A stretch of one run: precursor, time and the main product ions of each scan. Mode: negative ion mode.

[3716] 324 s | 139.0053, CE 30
strong (>30%): 96.9585
medium (5-30%): 73.4525 87.9054 139.0058
weak (<5%): 79.4198

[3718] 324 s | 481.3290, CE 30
strong (>30%): 100.1103 133.5515 199.4813 391.2389
medium (5-30%): 89.6350

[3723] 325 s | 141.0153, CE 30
strong (>30%): 73.0427 74.9543 76.9765 93.0891 94.9343 95.1113 99.0120 101.0985 105.0055 109.8660 111.8574 117.9693 119.9968 123.0418 128.1411 133.0984

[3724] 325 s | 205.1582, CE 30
strong (>30%): 205.1586
weak (<5%): 98.0073 115.3277 120.3377 201.3389

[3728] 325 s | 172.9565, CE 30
strong (>30%): 154.9458
medium (5-30%): 172.9564

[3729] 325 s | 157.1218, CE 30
strong (>30%): 113.9246 157.1220
medium (5-30%): 75.0071 93.0523 98.9376
weak (<5%): 72.9918 89.0232 97.0547 114.9323

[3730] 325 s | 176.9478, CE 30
strong (>30%): 156.9416
medium (5-30%): 158.9375 176.9477
weak (<5%): 94.9790

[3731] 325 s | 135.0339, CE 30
strong (>30%): 73.9568 84.5514

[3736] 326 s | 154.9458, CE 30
strong (>30%): 154.9458
weak (<5%): 72.9914 75.1042 79.3842 87.6712

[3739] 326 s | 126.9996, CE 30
strong (>30%): 72.1072 79.7459 94.4951 106.6501

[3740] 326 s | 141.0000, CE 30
strong (>30%): 90.4754

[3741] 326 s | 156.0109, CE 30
strong (>30%): 92.0490 156.0109
weak (<5%): 78.9719 79.9795

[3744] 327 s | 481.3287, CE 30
strong (>30%): 79.3941 83.0487 85.5477 201.3494 284.9032

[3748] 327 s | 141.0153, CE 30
strong (>30%): 84.9740 107.9823 130.3382

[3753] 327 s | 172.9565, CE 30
strong (>30%): 154.9457
medium (5-30%): 172.9564

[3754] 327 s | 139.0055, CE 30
strong (>30%): 96.9585 139.0055

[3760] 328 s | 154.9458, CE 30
strong (>30%): 154.9458
weak (<5%): 72.9914 81.0782 82.0935

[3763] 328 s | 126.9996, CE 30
strong (>30%): 74.1038 91.0387

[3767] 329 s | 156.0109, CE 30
strong (>30%): 92.0490 156.0109
weak (<5%): 78.9717 79.9794

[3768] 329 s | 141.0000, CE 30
strong (>30%): 74.9289 81.3233 132.9129

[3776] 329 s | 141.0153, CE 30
strong (>30%): 70.6875 85.8047 105.9231

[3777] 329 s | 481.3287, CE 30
strong (>30%): 83.0489 169.0519 191.7770 391.2345

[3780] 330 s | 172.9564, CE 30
strong (>30%): 154.9458
medium (5-30%): 172.9564
weak (<5%): 76.9683

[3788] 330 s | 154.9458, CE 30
strong (>30%): 154.9457
weak (<5%): 72.9915 141.0162 143.9155

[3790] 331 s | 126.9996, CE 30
strong (>30%): 84.0948 96.5145

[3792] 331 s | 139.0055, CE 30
strong (>30%): 96.9585 139.0056
weak (<5%): 93.5888

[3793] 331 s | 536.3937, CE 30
strong (>30%): 76.9172 140.0911 203.1969 371.4155

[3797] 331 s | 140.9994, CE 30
strong (>30%): 72.9020 74.0188 75.0093 82.9460 83.0146 87.0542 90.1172 98.9313 109.8831 122.9403 125.9183 133.9154 135.0172 138.8960

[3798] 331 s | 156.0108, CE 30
strong (>30%): 92.0490 156.0109
weak (<5%): 78.9719 79.9794

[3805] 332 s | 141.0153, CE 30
strong (>30%): 80.6086 121.2063

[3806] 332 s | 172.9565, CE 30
strong (>30%): 154.9458
medium (5-30%): 172.9564

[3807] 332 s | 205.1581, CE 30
strong (>30%): 205.1585
weak (<5%): 74.2009 77.6797 116.5540 124.8788 134.0367 202.5415

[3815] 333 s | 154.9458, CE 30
strong (>30%): 154.9457
weak (<5%): 72.9913 78.8258 80.9617

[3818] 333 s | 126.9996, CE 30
strong (>30%): 72.6317 82.8471 89.9358 97.8687

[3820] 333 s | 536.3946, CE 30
strong (>30%): 197.2483
medium (5-30%): 80.8879 304.1964 304.2343

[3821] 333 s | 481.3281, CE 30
strong (>30%): 82.8879 105.8765 132.0264 199.8236 282.9064 390.3540

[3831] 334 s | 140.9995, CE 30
strong (>30%): 132.1673

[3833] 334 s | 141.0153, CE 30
strong (>30%): 105.0500 111.7926 141.0169

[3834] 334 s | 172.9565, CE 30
strong (>30%): 154.9458
medium (5-30%): 172.9565

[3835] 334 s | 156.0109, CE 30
strong (>30%): 92.0490 156.0109
weak (<5%): 78.9717 79.9793

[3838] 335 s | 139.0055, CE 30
strong (>30%): 96.9585
medium (5-30%): 139.0055

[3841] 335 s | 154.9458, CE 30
strong (>30%): 154.9458
weak (<5%): 72.9914 76.0235 92.0500

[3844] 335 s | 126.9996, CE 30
strong (>30%): 85.9198 86.3312

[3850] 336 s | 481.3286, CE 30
strong (>30%): 77.0527 155.9385 242.7400 256.7889 416.8236

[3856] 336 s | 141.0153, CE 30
strong (>30%): 70.5760 84.9299 92.0016 105.7819 125.7189 136.3478 138.2196

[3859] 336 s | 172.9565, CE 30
strong (>30%): 154.9458
medium (5-30%): 172.9565
weak (<5%): 76.9683

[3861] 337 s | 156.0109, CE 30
strong (>30%): 92.0489 156.0109
weak (<5%): 78.9719 79.9794

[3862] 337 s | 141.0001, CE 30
strong (>30%): 86.6664 118.1689 123.6211 134.6722

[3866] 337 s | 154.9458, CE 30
strong (>30%): 154.9458
medium (5-30%): 72.9915
weak (<5%): 80.4300 91.5317 92.9841

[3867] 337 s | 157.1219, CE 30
strong (>30%): 113.9247 157.1218
medium (5-30%): 75.0070 93.0523 98.9373
weak (<5%): 89.0233 113.0954

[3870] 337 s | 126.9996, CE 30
strong (>30%): 93.3212 98.3299 103.9623 104.0432 114.5518

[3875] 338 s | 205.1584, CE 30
strong (>30%): 205.1585
weak (<5%): 71.3548 201.7647

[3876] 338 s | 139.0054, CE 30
strong (>30%): 96.9584 139.0051
medium (5-30%): 70.3236
weak (<5%): 97.2328 104.8417 105.9642

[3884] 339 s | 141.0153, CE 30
strong (>30%): 75.7174

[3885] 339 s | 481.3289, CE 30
strong (>30%): 74.7470 85.2520 105.8038 124.9436 153.2115 183.3891 201.3328 214.2114 279.7429 333.6480

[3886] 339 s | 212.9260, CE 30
strong (>30%): 147.0994 149.1151
medium (5-30%): 92.0489 93.0523 136.0423 137.0456 140.9997 142.0036 148.1116 156.0111 157.0147

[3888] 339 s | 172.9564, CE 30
strong (>30%): 154.9458
medium (5-30%): 172.9565

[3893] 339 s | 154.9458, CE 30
strong (>30%): 154.9458
medium (5-30%): 72.9914
weak (<5%): 78.9016 149.8197

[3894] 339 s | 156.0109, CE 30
strong (>30%): 92.0490 156.0109
weak (<5%): 78.9718 79.9796

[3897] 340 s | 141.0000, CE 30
strong (>30%): 75.7973 95.6174 96.6560

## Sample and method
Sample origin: Homo sapiens
Mass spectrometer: Thermo Q Exactive Plus Orbitrap
Method: CSH, negative mode
Time: time point 2
Material: jejunum lumen supernatant
Sample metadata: factor: Time point 2
Dataset: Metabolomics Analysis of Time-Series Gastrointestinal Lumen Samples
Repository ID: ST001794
